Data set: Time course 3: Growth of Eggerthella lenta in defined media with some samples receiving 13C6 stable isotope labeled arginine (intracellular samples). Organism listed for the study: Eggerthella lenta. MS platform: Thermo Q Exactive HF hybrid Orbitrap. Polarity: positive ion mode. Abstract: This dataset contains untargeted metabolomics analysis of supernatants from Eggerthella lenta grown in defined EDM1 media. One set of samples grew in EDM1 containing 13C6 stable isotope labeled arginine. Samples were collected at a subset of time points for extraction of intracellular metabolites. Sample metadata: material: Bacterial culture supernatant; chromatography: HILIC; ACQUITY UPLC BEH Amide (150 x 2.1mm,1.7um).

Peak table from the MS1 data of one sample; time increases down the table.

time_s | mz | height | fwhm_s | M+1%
289 | 197.0013 | 8.4e4 | 28 | -
289 | 139.9959 | 7.3e4 | 14 | -
289 | 110.5217 | 7.2e4 | 4 | -
289 | 320.8844 | 4.6e4 | 8 | -
289 | 179.0643 | 4.4e4 | 21 | -
289 | 111.0554 | 4.0e4 | 39 | -
289 | 275.2774 | 3.9e4 | 6 | -
289 | 154.1229 | 3.2e4 | 3 | -
289 | 392.2469 | 3.1e4 | 4 | -
289 | 318.9081 | 3.0e4 | 6 | -
289 | 128.0820 | 2.6e4 | 8 | -
290 | 116.1435 | 1.3e5 | 44 | -
290 | 197.1680 | 7.9e4 | 8 | -
290 | 195.9936 | 4.5e4 | 15 | -
290 | 93.0403 | 4.3e4 | 6 | -
290 | 223.0545 | 4.2e4 | 5 | -
290 | 165.1390 | 3.9e4 | 7 | -
290 | 129.1387 | 3.8e4 | 6 | -
290 | 360.8205 | 3.4e4 | 11 | -
290 | 60.0575 | 9.5e4 | 6 | -
290 | 60.0810 | 9.2e4 | 3 | -
290 | 141.9696 | 8.0e4 | 5 | -
290 | 183.0010 | 6.8e4 | 5 | -
290 | 302.9161 | 3.5e4 | 6 | -
291 | 160.9730 | 1.4e5 | 68 | -
291 | 198.1962 | 7.9e4 | 8 | -
291 | 74.1007 | 4.5e4 | 6 | -
291 | 88.0216 | 3.4e4 | 22 | -
291 | 82.2279 | 2.6e4 | 10 | -
292 | 141.9534 | 2.8e5 | 5 | -
292 | 196.1615 | 2.5e5 | 4 | -
292 | 196.2193 | 8.8e4 | 15 | -
292 | 141.9894 | 8.1e4 | 7 | -
292 | 97.9727 | 4.9e4 | 19 | -
292 | 106.0500 | 3.6e4 | 9 | -
292 | 228.2322 | 5.1e4 | 55 | -
292 | 194.1181 | 4.4e4 | 20 | -
293 | 99.0138 | 1.2e5 | 5 | -
293 | 343.2120 | 4.6e4 | 67 | -
293 | 536.1654 | 3.0e4 | 6 | -
293 | 110.5219 | 1.2e5 | 15 | -
293 | 316.7972 | 5.4e4 | 41 | -
293 | 309.8953 | 5.3e4 | 28 | -
293 | 206.0668 | 4.5e4 | 13 | -
293 | 338.3419 | 4.0e4 | 4 | -
293 | 536.7278 | 3.2e4 | 8 | -
293 | 437.1787 | 2.8e4 | 7 | -
294 | 182.9761 | 2.4e5 | 17 | -
294 | 154.9904 | 2.2e5 | 47 | -
294 | 218.2119 | 2.0e5 | 23 | 16
294 | 96.9610 | 1.5e5 | 22 | -
294 | 74.0941 | 1.4e5 | 11 | -
294 | 131.9744 | 1.2e5 | 63 | -
294 | 366.7983 | 7.2e4 | 42 | -
294 | 84.0445 | 5.9e4 | 60 | -
294 | 328.8926 | 5.2e4 | 9 | -
294 | 622.9862 | 5.1e4 | 6 | -
294 | 135.1018 | 4.9e4 | 46 | -
294 | 97.0397 | 4.3e4 | 57 | -
294 | 99.9686 | 4.0e4 | 4 | -
294 | 124.1124 | 3.3e4 | 4 | -
295 | 115.9642 | 7.0e4 | 22 | -
295 | 505.7499 | 6.5e4 | 10 | -
295 | 149.0235 | 4.2e4 | 7 | -
295 | 115.0949 | 4.1e4 | 18 | -
295 | 214.0637 | 1.5e5 | 23 | -
295 | 214.1197 | 1.4e5 | 13 | -
295 | 60.0576 | 9.5e4 | 3 | -
295 | 218.1537 | 7.7e4 | 138 | -
295 | 127.0868 | 7.3e4 | 24 | -
295 | 74.0849 | 6.5e4 | 20 | -
295 | 176.1438 | 4.0e4 | 7 | -
295 | 400.8220 | 3.4e4 | 6 | -
295 | 141.9749 | 3.2e4 | 11 | -
296 | 214.1497 | 2.5e5 | 2 | -
296 | 198.1960 | 8.5e4 | 6 | -
296 | 196.1197 | 7.1e4 | 17 | -
296 | 141.9911 | 6.5e4 | 2 | -
296 | 144.9888 | 5.3e4 | 7 | -
296 | 74.1087 | 5.0e4 | 6 | -
296 | 214.2046 | 5.0e4 | 7 | -
296 | 126.1109 | 4.8e4 | 50 | -
296 | 241.2282 | 4.4e4 | 16 | -
296 | 184.1336 | 4.2e4 | 8 | -
296 | 101.0711 | 4.1e4 | 74 | -
296 | 314.0144 | 3.9e4 | 6 | -
296 | 214.0313 | 3.0e5 | 6 | -
296 | 141.9280 | 8.0e4 | 21 | -
296 | 217.0980 | 6.2e4 | 22 | -
297 | 198.1769 | 2.9e5 | 11 | -
297 | 77.9988 | 9.5e4 | 15 | -
297 | 115.9795 | 8.4e4 | 13 | -
297 | 78.0423 | 5.8e4 | 15 | -
297 | 542.7004 | 4.2e4 | 18 | -
297 | 356.0442 | 3.7e4 | 3 | -
297 | 173.1285 | 3.3e4 | 4 | -
297 | 536.1656 | 2.7e4 | 6 | -
297 | 196.1801 | 2.1e5 | 15 | -
297 | 181.1391 | 9.0e4 | 31 | -
297 | 183.0012 | 7.5e4 | 9 | -
297 | 658.2072 | 6.0e4 | 3 | -
297 | 582.6578 | 4.5e4 | 12 | -
297 | 649.6033 | 4.4e4 | 6 | -
297 | 214.0435 | 4.2e4 | 5 | -
297 | 182.1538 | 3.8e4 | 13 | -
297 | 258.8859 | 3.7e4 | 10 | -
298 | 100.1122 | 2.8e5 | 76 | -
298 | 143.0817 | 2.0e5 | 16 | -
298 | 97.5145 | 1.5e5 | 41 | -
298 | 99.0138 | 1.3e5 | 5 | -
298 | 197.1683 | 8.9e4 | 16 | -
298 | 649.4026 | 7.9e4 | 3 | -
298 | 182.9402 | 6.5e4 | 21 | -
298 | 103.1312 | 5.8e4 | 44 | -
298 | 99.9688 | 4.0e4 | 6 | -
298 | 146.0965 | 3.2e4 | 6 | -
298 | 146.0273 | 2.6e4 | 5 | -
298 | 60.0573 | 9.4e4 | 4 | -
298 | 151.0966 | 4.4e4 | 46 | -
298 | 200.1849 | 2.7e4 | 4 | -
299 | 437.7967 | 3.7e4 | 11 | -
299 | 320.8843 | 3.6e4 | 3 | -
300 | 667.0124 | 7.3e4 | 6 | -
300 | 640.5969 | 4.8e4 | 9 | -
300 | 371.3160 | 4.3e4 | 8 | -
300 | 168.9198 | 3.7e4 | 14 | -
300 | 196.0487 | 3.4e4 | 17 | -
300 | 124.1123 | 3.4e4 | 3 | -
300 | 68.0496 | 3.2e4 | 4 | -
300 | 61.0480 | 2.8e4 | 11 | -
300 | 343.2957 | 1.1e5 | 4 | -
300 | 208.1699 | 4.2e4 | 16 | -
300 | 137.9985 | 3.5e4 | 6 | -
301 | 122.9641 | 5.5e4 | 35 | -
301 | 147.9522 | 5.4e4 | 14 | -
301 | 223.0544 | 5.3e4 | 11 | -
301 | 110.0602 | 5.2e4 | 32 | -
301 | 392.2467 | 4.2e4 | 13 | -
301 | 198.1336 | 3.3e4 | 10 | -
301 | 90.0082 | 3.3e4 | 5 | -
301 | 196.1615 | 2.1e5 | 6 | -
301 | 407.8235 | 7.5e4 | 46 | -
301 | 196.1874 | 6.9e4 | 32 | -
301 | 702.2340 | 6.8e4 | 4 | -
301 | 693.6288 | 6.5e4 | 6 | -
301 | 210.1848 | 4.1e4 | 5 | -
301 | 390.7972 | 3.6e4 | 7 | -
302 | 214.1299 | 7.6e4 | 10 | -
302 | 214.0467 | 7.0e4 | 7 | -
302 | 213.9745 | 5.0e4 | 46 | -
302 | 195.3994 | 3.2e4 | 7 | -
302 | 302.9162 | 3.2e4 | 10 | -
302 | 693.8300 | 6.9e4 | 5 | -
302 | 684.6232 | 6.0e4 | 4 | -
303 | 183.9850 | 9.8e4 | 3 | -
303 | 74.0847 | 7.6e4 | 21 | -
303 | 129.0659 | 4.1e4 | 15 | -
303 | 165.1389 | 3.0e4 | 8 | -
304 | 87.0041 | 1.1e5 | 16 | -
304 | 187.9849 | 3.4e4 | 5 | -
305 | 89.5068 | 2.9e5 | 40 | -
305 | 214.1496 | 2.5e5 | 8 | -
305 | 196.1802 | 2.3e5 | 20 | -
305 | 141.9653 | 2.2e5 | 27 | -
305 | 60.0576 | 1.1e5 | 10 | -
305 | 404.8165 | 7.7e4 | 5 | -
305 | 224.9885 | 5.8e4 | 17 | -
305 | 141.1025 | 4.9e4 | 10 | -
305 | 87.0442 | 4.5e4 | 29 | -
305 | 183.0321 | 3.9e4 | 7 | -
305 | 154.1341 | 3.5e4 | 10 | -
305 | 460.2700 | 3.1e4 | 6 | -
305 | 131.1181 | 2.6e5 | 21 | -
305 | 182.9765 | 1.8e5 | 17 | -
305 | 196.1207 | 7.6e4 | 8 | -
305 | 209.0922 | 6.1e4 | 43 | -
305 | 141.9278 | 6.0e4 | 20 | -
305 | 145.1053 | 5.3e4 | 24 | -
305 | 336.8031 | 4.8e4 | 27 | -
305 | 181.1336 | 4.6e4 | 26 | -
305 | 198.2368 | 3.5e4 | 14 | -
305 | 437.1784 | 2.6e4 | 13 | -
306 | 104.1071 | 2.7e5 | 5 | -
306 | 88.1121 | 2.1e5 | 48 | -
306 | 141.9526 | 2.0e5 | 19 | -
306 | 98.0714 | 1.2e5 | 11 | -
306 | 163.9907 | 1.2e5 | 43 | -
306 | 197.1680 | 9.0e4 | 17 | -
306 | 141.9899 | 6.4e4 | 21 | -
306 | 177.9801 | 5.2e4 | 62 | -
306 | 719.8445 | 4.7e4 | 6 | -
306 | 313.9290 | 4.6e4 | 34 | -
306 | 135.1210 | 3.2e4 | 16 | -
306 | 363.7897 | 3.1e4 | 7 | -
306 | 145.9794 | 2.8e4 | 10 | -
306 | 464.7230 | 1.2e5 | 52 | -
306 | 141.9685 | 9.0e4 | 15 | -
306 | 214.0536 | 7.8e4 | 14 | -
306 | 209.9459 | 6.8e4 | 33 | -
306 | 196.1522 | 6.7e4 | 14 | -
